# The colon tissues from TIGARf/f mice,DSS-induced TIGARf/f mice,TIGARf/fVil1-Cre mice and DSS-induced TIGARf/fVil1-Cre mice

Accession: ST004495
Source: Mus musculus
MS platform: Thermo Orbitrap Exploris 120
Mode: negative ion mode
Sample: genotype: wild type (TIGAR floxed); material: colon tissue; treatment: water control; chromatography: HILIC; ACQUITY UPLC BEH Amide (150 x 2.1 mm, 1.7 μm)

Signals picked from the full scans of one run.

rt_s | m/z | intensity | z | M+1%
165 | 445.113 | 1.5e5 | - | -
165 | 903.566 | 1.2e5 | - | -
165 | 294.180 | 1.2e5 | - | -
166 | 498.355 | 5.3e5 | 1 | 35
166 | 801.577 | 4.7e5 | - | -
166 | 792.529 | 3.8e5 | - | -
166 | 900.594 | 3.6e5 | 1 | 45
166 | 744.527 | 2.7e5 | - | -
166 | 796.547 | 1.6e5 | - | -
166 | 155.920 | 1.3e5 | - | -
166 | 786.534 | 1.3e5 | - | -
166 | 794.538 | 4.4e5 | - | -
166 | 804.574 | 3.8e5 | 1 | 50
166 | 411.317 | 1.6e5 | - | -
166 | 828.515 | 1.5e5 | - | -
167 | 802.561 | 3.3e5 | - | -
167 | 768.523 | 1.7e5 | - | -
167 | 788.546 | 9.0e5 | 1 | 44
167 | 766.510 | 3.4e5 | - | -
167 | 741.506 | 2.1e5 | - | -
167 | 202.062 | 1.7e5 | - | -
167 | 805.523 | 1.5e5 | - | -
167 | 736.528 | 1.3e5 | - | -
167 | 244.073 | 7.9e5 | 1 | 13
168 | 253.145 | 4.8e5 | - | -
168 | 793.535 | 6.0e5 | - | -
169 | 80.280 | 1.3e5 | - | -
169 | 776.546 | 3.7e5 | 1 | 48
169 | 872.564 | 3.3e5 | 1 | 47
169 | 875.536 | 1.3e5 | - | -
170 | 240.925 | 4.0e5 | - | -
170 | 771.527 | 1.7e5 | - | -
170 | 87.009 | 1.5e5 | - | -
170 | 180.031 | 1.2e5 | - | -
170 | 471.333 | 1.1e5 | - | -
170 | 792.575 | 7.7e5 | 1 | 39
170 | 242.920 | 1.9e5 | - | -
170 | 804.518 | 2.8e5 | - | -
170 | 720.497 | 2.6e5 | 1 | 56
170 | 392.964 | 1.9e5 | - | -
